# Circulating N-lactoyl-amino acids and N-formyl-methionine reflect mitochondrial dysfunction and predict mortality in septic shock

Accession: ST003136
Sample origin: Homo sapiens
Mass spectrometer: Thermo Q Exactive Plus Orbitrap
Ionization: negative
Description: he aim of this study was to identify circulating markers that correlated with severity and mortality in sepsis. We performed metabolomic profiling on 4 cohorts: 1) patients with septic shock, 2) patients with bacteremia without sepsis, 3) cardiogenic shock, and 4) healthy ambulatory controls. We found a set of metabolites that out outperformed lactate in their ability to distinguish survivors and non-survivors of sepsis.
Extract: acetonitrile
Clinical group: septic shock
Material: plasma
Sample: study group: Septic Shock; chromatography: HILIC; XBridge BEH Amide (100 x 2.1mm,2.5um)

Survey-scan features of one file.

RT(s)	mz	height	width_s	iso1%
418	99.926	5.3e4	78	-
418	335.036	4.6e4	31	-
420	439.033	1.3e5	46	-
420	351.022	9.3e4	76	-
420	74.025	8.7e4	225	-
420	118.942	8.3e4	73	-
420	541.023	4.1e4	13	-
421	342.000	8.8e5	23	-
421	357.029	3.2e5	55	-
421	122.025	1.3e5	38	-
421	253.032	9.6e4	30	-
421	515.018	8.7e4	24	-
421	191.050	5.4e4	17	-
421	236.024	5.1e4	22	-
421	530.992	3.6e4	36	-
421	465.991	3.4e4	34	-
421	680.050	3.2e4	21	-
421	590.006	3.1e4	19	-
422	87.009	3.4e5	25	-
422	115.004	1.6e5	37	-
422	455.007	7.0e4	70	-
422	248.023	5.6e4	25	-
423	83.025	7.7e5	48	-
423	103.040	4.6e5	126	-
423	85.030	2.3e5	14	-
423	296.038	1.0e5	30	-
423	307.152	6.9e4	12	-
423	143.108	6.8e4	266	-
423	313.172	2.9e4	12	-
424	260.999	1.7e5	36	-
424	343.004	1.2e5	21	-
424	373.003	1.0e5	66	-
424	343.978	8.1e4	22	-
424	240.007	3.8e4	19	-
424	344.023	3.4e4	15	-
424	160.025	3.1e4	25	-
424	190.933	3.0e4	24	-
424	553.090	2.9e4	10	-
426	73.030	5.4e5	4	-
426	101.025	2.8e5	452	-
426	503.162	9.5e4	7	19
426	448.990	7.5e4	37	-
426	300.005	5.6e4	18	-
426	300.991	4.3e4	34	-
426	521.035	4.2e4	18	-
426	204.033	3.2e4	25	-
427	241.013	2.2e5	27	8
427	320.062	2.0e5	5	-
427	302.052	6.3e4	5	-
427	747.006	3.0e4	19	-
428	141.023	4.2e4	17	-
428	349.089	4.1e4	7	-
431	73.030	5.4e5	111	-
431	722.709	3.4e5	11	69
431	120.012	1.5e5	25	-
431	774.701	3.0e4	11	80
432	112.040	1.6e5	76	-
432	240.001	7.4e4	44	-
433	700.713	5.5e4	14	107
433	733.700	4.7e4	14	114
433	202.120	3.8e4	17	-
434	151.985	4.0e4	23	-
437	141.012	3.9e4	55	-
437	141.023	3.8e4	45	-
437	273.891	3.2e4	54	-
437	176.044	2.9e4	55	-
438	175.072	4.5e4	136	-
440	154.062	9.3e5	10	7
440	181.010	5.8e5	27	-
440	147.041	2.9e4	48	-
441	165.040	1.5e5	136	-
441	328.985	1.3e5	65	-
441	200.945	7.1e4	72	-
442	195.051	5.8e5	126	-
442	135.030	3.9e5	118	-
442	146.046	1.3e5	157	-
442	149.046	7.4e4	109	-
442	141.011	4.3e4	26	-
443	131.046	6.8e4	77	-
443	185.076	5.0e4	98	-
443	82.954	3.0e4	79	-
445	94.981	5.9e5	24	-
445	286.917	3.3e4	50	-
445	368.920	3.2e4	50	-
446	181.010	6.0e5	9	-
446	204.971	2.2e5	63	-
446	164.978	4.7e4	77	-
446	352.946	4.2e4	47	-
446	295.005	3.9e4	67	-
447	142.996	7.7e4	77	-
447	344.959	6.4e4	55	-
447	368.976	5.1e4	49	-
447	410.988	5.0e4	49	-
447	213.002	4.1e4	136	-
447	104.036	3.7e4	86	-
447	274.141	3.5e4	8	-
450	155.046	1.3e5	93	-
450	270.943	5.6e4	57	-
450	328.028	3.5e4	89	-
450	387.027	3.5e4	69	-
451	136.033	9.3e5	87	-
451	145.062	3.1e5	75	-
451	107.046	1.2e5	77	-
451	172.953	3.6e4	18	-
453	196.055	4.3e4	89	-
453	384.951	3.6e4	53	-
454	201.136	2.5e5	13	9
454	204.913	5.4e4	58	-
454	223.118	3.1e4	12	-
454	188.939	3.1e4	63	-
455	182.032	4.6e5	211	6
455	283.139	4.2e4	10	-
455	244.113	3.0e4	358	-
460	193.035	7.4e4	75	-
460	278.987	3.8e4	62	-
462	154.062	8.2e5	8	-
462	181.010	6.2e5	249	-
462	220.945	1.4e5	60	-
462	286.974	1.2e5	58	-
462	134.047	5.6e4	85	-
462	95.981	3.8e4	220	-
462	158.970	3.1e4	74	-
463	167.021	2.1e5	97	7
463	302.948	7.6e4	54	-
463	182.989	6.3e4	108	-
464	94.981	6.6e5	16	-
464	183.016	7.0e4	105	-
466	144.976	4.5e4	267	-
468	180.952	4.4e4	123	-
469	246.981	3.2e5	70	-
469	100.986	2.5e5	287	-
469	263.013	1.5e5	60	-
469	262.955	1.3e5	67	-
471	364.961	7.7e4	49	-
471	345.015	7.1e4	54	-
471	114.980	6.7e4	185	-
471	116.973	5.0e4	53	-
471	360.990	3.4e4	50	-
472	139.026	5.0e4	111	-
473	196.984	6.2e4	248	-
475	380.935	4.5e4	47	-
476	116.960	3.6e4	124	-
479	154.062	6.6e5	6	-
480	131.083	3.4e5	4	-
480	187.120	2.2e5	11	7
480	269.123	5.1e4	10	-
481	215.033	3.7e4	73	-
484	154.062	8.1e5	5	-
484	255.108	5.2e5	14	8
484	337.111	1.0e5	14	-
484	213.086	7.5e4	39	-
484	419.114	4.3e4	11	-
484	216.135	3.7e4	16	-
485	195.086	1.8e5	15	-
485	277.090	1.2e5	14	-
485	271.082	9.0e4	16	-
485	305.048	8.0e4	29	-
485	375.067	7.1e4	12	-
485	369.198	6.7e4	10	-
485	359.093	5.3e4	12	-
485	397.046	3.4e4	39	-
485	156.078	3.3e4	15	-
485	178.060	3.3e4	11	-
485	256.961	3.1e4	80	-
486	293.064	1.2e5	16	-
486	174.102	3.6e4	12	-
489	145.092	3.0e4	7	-
489	201.027	2.9e4	96	-
490	154.062	9.5e5	6	-
490	341.192	6.0e4	10	-
490	118.051	4.8e4	84	-
490	221.031	3.5e4	57	-
490	323.120	3.3e4	10	-
490	325.162	3.2e4	19	-
490	197.093	3.1e4	82	-
490	105.019	3.0e4	103	-
491	94.981	6.8e5	56	-
491	319.064	4.2e5	19	-
491	333.079	2.2e5	11	10
491	241.117	1.3e5	14	-
491	279.073	9.5e4	10	-
491	199.106	8.7e4	10	-
491	189.125	6.9e4	12	-
491	327.202	6.0e4	10	-
491	281.110	6.0e4	11	-
491	313.089	4.6e4	17	-
491	355.208	4.4e4	9	-
491	243.096	4.1e4	10	-
491	146.095	3.7e4	15	-
492	91.030	2.2e5	10	-
492	185.091	1.2e5	19	-
492	72.993	1.0e5	467	-
492	313.186	7.2e4	17	-
492	247.166	4.3e4	11	-
494	227.102	2.2e5	28	-
494	267.094	6.4e4	16	-
494	191.011	4.0e4	43	-
494	361.076	3.9e4	16	-
494	229.081	3.9e4	20	-
494	309.105	3.0e4	20	-
494	115.921	2.9e4	15	-
495	265.057	8.7e4	19	-
495	347.060	4.2e4	19	-
495	294.179	3.4e4	217	-
495	397.044	3.3e4	44	-
495	321.060	2.9e4	15	-
496	320.063	3.9e4	20	-
502	91.030	2.0e5	13	-
502	114.936	4.3e4	249	-
509	433.026	3.7e4	52	-
514	91.030	2.3e5	73	-
514	347.095	2.9e4	11	-
520	191.011	7.0e4	22	-
520	200.955	4.8e4	218	-
521	411.043	4.5e4	124	-
524	182.013	3.0e4	117	-
526	83.025	6.1e5	76	-
528	116.929	7.4e5	106	-
528	191.011	9.4e4	18	-
528	238.093	6.2e4	342	-
533	191.027	9.7e4	62	-
533	590.005	4.6e4	65	-
533	191.108	4.4e4	13	-
533	191.032	4.1e4	67	-
534	88.988	2.5e5	28	-
534	191.029	1.0e5	70	-
534	690.001	2.9e4	35	-
535	248.023	4.5e4	56	-
535	483.947	3.6e4	66	-
535	147.947	3.0e4	230	-
538	477.939	3.5e4	62	-
538	343.785	2.9e4	13	-
538	190.931	2.9e4	71	-
539	463.954	1.6e5	74	-
539	343.978	1.3e5	44	-
540	688.997	7.8e4	42	-
540	543.968	6.4e4	69	-
542	88.988	3.0e5	67	-
542	508.001	1.2e5	56	-
542	710.979	7.5e4	42	31
542	293.088	5.1e4	51	-
542	86.001	3.9e4	48	-
543	294.994	1.4e5	47	-
543	273.891	9.1e4	62	-
543	465.991	8.7e4	55	-
543	112.012	5.1e4	75	-
544	190.018	7.1e4	79	-
544	103.920	3.9e4	30	-
545	343.987	4.0e5	11	-
545	200.986	1.8e5	126	-
545	343.973	1.5e5	50	-
545	191.011	1.1e5	29	-
545	523.975	3.3e4	60	-
547	425.998	3.0e5	64	16
547	485.936	7.4e4	78	-
547	344.023	5.1e4	57	-
548	300.005	6.6e4	52	-
548	567.939	5.1e4	60	-
549	191.012	9.5e4	43	-
552	190.036	2.6e5	73	-
552	461.965	1.5e5	65	17
552	625.971	3.7e4	69	-
552	658.068	3.2e4	66	-
552	233.155	2.9e4	183	-
553	343.967	4.8e4	51	-
553	504.012	3.4e4	51	-
556	111.009	7.2e5	15	-
556	293.998	4.4e4	43	-
556	372.971	3.3e4	32	-
559	116.929	7.5e5	20	-
559	344.207	2.9e4	40	-
564	111.009	6.7e5	40	-
564	583.913	4.1e4	70	-
570	116.929	8.5e5	12	-
573	255.881	3.4e4	90	-
575	78.959	4.2e5	341	-
575	191.012	7.7e4	40	-
577	105.047	5.4e4	446	-
584	118.952	3.8e4	237	-
590	191.013	4.5e4	31	-
593	172.951	3.0e4	45	-
595	91.030	2.0e5	23	-
599	298.932	1.0e5	256	-
599	172.965	2.9e4	33	-
614	172.966	3.0e4	43	-
616	260.976	2.1e5	280	-
618	98.949	4.3e4	160	-
620	91.030	1.8e5	7	-
633	172.951	2.9e4	34	-
636	172.951	3.2e4	27	-
636	410.988	3.2e4	126	-
640	360.935	3.9e4	192	-
641	278.001	4.0e4	124	-
641	340.924	3.3e4	146	-
645	91.030	1.8e5	25	-
652	247.990	4.2e4	162	-
658	278.932	5.2e4	189	-
659	172.965	2.9e4	9	-
663	364.961	8.3e4	193	-
663	122.025	6.2e4	76	-
665	172.966	2.9e4	38	-
666	191.011	3.7e4	21	-
667	223.020	1.9e5	386	-
667	276.950	3.8e4	243	-
669	256.950	5.7e4	229	-
669	380.935	5.4e4	206	-
669	172.950	3.2e4	29	-
669	314.906	3.0e4	119	-
670	178.973	5.4e5	279	-
671	282.958	1.7e5	263	-
678	305.023	9.2e4	265	-
678	446.964	3.2e4	150	-
679	191.011	4.0e4	24	-
679	172.951	3.4e4	30	-
682	387.027	3.7e4	215	-
688	191.012	4.0e4	27	-
693	91.030	1.5e5	43	-
693	198.918	3.2e4	171	-
700	194.947	8.8e4	225	-
700	172.950	3.4e4	37	-
701	216.929	1.1e5	211	-
701	176.936	3.8e4	192	-
703	276.895	3.1e4	135	-
704	174.947	4.5e5	291	-
704	198.984	3.3e4	219	-
705	92.975	3.4e4	473	-
709	254.914	3.0e4	145	-
710	234.914	8.8e4	129	-
710	246.950	6.1e4	211	-
710	106.059	4.2e4	472	-
712	252.924	1.5e5	127	-
713	313.931	7.0e4	311	-
713	191.011	4.5e4	97	-
714	103.040	4.3e5	350	-
725	350.861	4.9e4	237	-
727	91.030	1.3e5	9	-
731	191.013	3.6e4	22	-
731	172.952	2.9e4	16	-
737	312.891	3.9e4	118	-
750	191.013	3.3e4	22	-
754	91.030	1.3e5	39	-
755	330.902	4.0e4	106	-
766	172.950	3.4e4	37	-
784	91.030	1.1e5	15	-
789	91.030	1.1e5	8	-
795	172.950	3.8e4	53	-
800	173.958	5.4e5	253	-
804	165.019	1.3e5	83	-
806	135.030	6.1e4	11	-
806	172.951	4.2e4	26	-
813	273.891	5.9e4	115	-
820	145.050	3.4e4	100	-
824	344.006	9.7e4	102	-
824	236.971	8.5e4	78	-
830	234.976	2.6e5	97	7
831	135.030	5.9e4	76	-
833	116.929	9.6e5	38	-
835	172.950	4.5e4	41	-
838	173.957	6.9e5	33	-
846	467.141	7.1e4	9	21
847	293.176	4.2e5	9	17
847	370.869	1.1e5	110	26
847	172.950	5.2e4	17	-
849	141.020	3.5e4	7	-
850	185.155	3.2e4	8	-
852	265.148	1.6e5	5	-
852	227.202	1.2e5	7	-
852	297.153	7.7e4	4	-
852	297.244	4.4e4	5	-
852	271.228	4.2e4	7	-
852	269.213	2.9e4	7	-
854	325.184	2.2e5	5	-
854	311.169	1.8e5	5	-
854	241.218	7.6e4	4	-
854	299.259	3.8e4	5	-
855	106.041	1.6e5	23	-
855	120.057	1.2e5	13	-
855	339.200	1.0e5	5	-
855	281.249	1.0e5	5	-
855	144.057	7.8e4	9	-
855	116.025	7.1e4	9	-
855	269.249	6.4e4	5	-
855	169.052	2.9e4	12	-
856	91.030	4.7e5	14	-
856	220.971	1.4e5	106	-
856	352.213	1.3e5	6	22
856	130.041	1.1e5	10	-
856	122.025	7.2e4	138	-
856	132.057	7.2e4	14	-
856	235.122	7.1e4	5	-
856	222.968	6.6e4	106	-
856	292.192	4.7e4	5	-
856	229.002	4.7e4	101	-
856	246.958	4.3e4	180	-
856	221.155	4.2e4	6	-
856	181.052	3.7e4	8	-
856	117.046	3.6e4	16	-
858	227.005	7.4e5	102	-
858	142.041	8.8e4	10	-
858	122.036	4.5e4	30	-
